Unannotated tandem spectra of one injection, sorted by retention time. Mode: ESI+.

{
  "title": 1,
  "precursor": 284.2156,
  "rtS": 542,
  "masses": [102.098,111.117,134.113,139.112,172.170,202.179,217.100,251.123,253.912,260.080,265.185,268.899,281.194,282.284],
  "heights": [100,71,72,72,68,77,74,80,60,69,82,65,68,62]
}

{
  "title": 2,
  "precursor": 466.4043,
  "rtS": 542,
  "masses": [135.007,220.935,221.978,226.949,242.281,243.288,271.074,325.236,367.440,430.924,446.128,463.287,463.777,464.550],
  "heights": [34,32,30,36,55,31,30,34,32,29,30,100,86,32]
}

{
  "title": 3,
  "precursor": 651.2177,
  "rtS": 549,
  "masses": [158.963,203.053,219.175,226.956,323.189,362.934,363.919,569.782,583.873,615.423,616.422,624.485,647.472,649.432],
  "heights": [7,9,10,8,8,10,10,10,8,100,33,8,8,12]
}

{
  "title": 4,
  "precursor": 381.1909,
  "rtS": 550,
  "masses": [109.104,110.102,198.107,223.076,226.947,239.233,242.921,245.119,250.199,296.196,315.112,334.696,365.328,379.285],
  "heights": [100,32,35,45,40,62,38,38,39,46,44,45,33,41]
}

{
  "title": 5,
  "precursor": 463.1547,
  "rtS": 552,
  "masses": [165.063,242.280,256.969,262.863,262.924,280.876,295.809,302.037,305.868,350.186,379.842,441.264,461.324],
  "heights": [78,85,96,100,98,78,80,100,78,76,91,87,83]
}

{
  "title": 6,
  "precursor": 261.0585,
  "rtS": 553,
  "masses": [162.955,180.943,217.144,226.154,246.277,249.177,259.076,259.118,259.282],
  "heights": [29,31,100,37,24,44,27,23,16]
}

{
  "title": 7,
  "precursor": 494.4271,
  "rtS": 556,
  "masses": [226.953,227.200,239.139,240.236,242.279,243.290,270.023,270.318,293.217,406.223,425.890,453.810,473.401,492.806],
  "heights": [99,51,71,79,100,59,59,52,65,56,77,60,53,59]
}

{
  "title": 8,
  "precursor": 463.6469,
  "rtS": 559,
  "masses": [158.021,226.958,242.282,325.060,342.081,373.215,403.831,405.289],
  "heights": [67,82,53,68,82,100,82,63]
}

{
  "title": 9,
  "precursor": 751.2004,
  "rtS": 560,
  "masses": [137.138,226.952,273.089,391.296,397.220,481.883,643.407,679.375,693.346,709.374,710.377,711.381,712.385,714.900],
  "heights": [10,9,11,11,9,12,12,11,20,100,56,40,25,12]
}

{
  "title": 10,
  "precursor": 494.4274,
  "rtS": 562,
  "masses": [141.012,166.087,226.947,242.276,270.312,288.921,347.190,356.892,362.141,362.929,387.698,491.340,492.487,494.426],
  "heights": [47,61,100,79,47,44,41,43,65,47,64,44,74,48]
}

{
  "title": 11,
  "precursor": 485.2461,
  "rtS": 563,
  "masses": [217.123,241.091,241.998,254.289,283.172,283.963,319.127,350.190,418.871,442.297,479.518,482.257,483.234,483.313],
  "heights": [84,75,84,67,66,67,75,77,70,69,72,79,100,77]
}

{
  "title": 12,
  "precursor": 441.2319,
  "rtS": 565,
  "masses": [105.033,129.983,158.963,226.949,227.953,328.218,331.692,397.156,410.324,421.686,438.238,439.238,439.338,439.509],
  "heights": [41,56,42,92,40,47,47,45,47,44,100,74,69,59]
}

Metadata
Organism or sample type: Cyanobacteria
Instrument: maXis
Preparation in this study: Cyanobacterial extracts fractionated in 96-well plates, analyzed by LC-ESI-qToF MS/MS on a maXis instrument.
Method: LC-ESI-qToF MS/MS, maXis
Title: Cyanobacteria
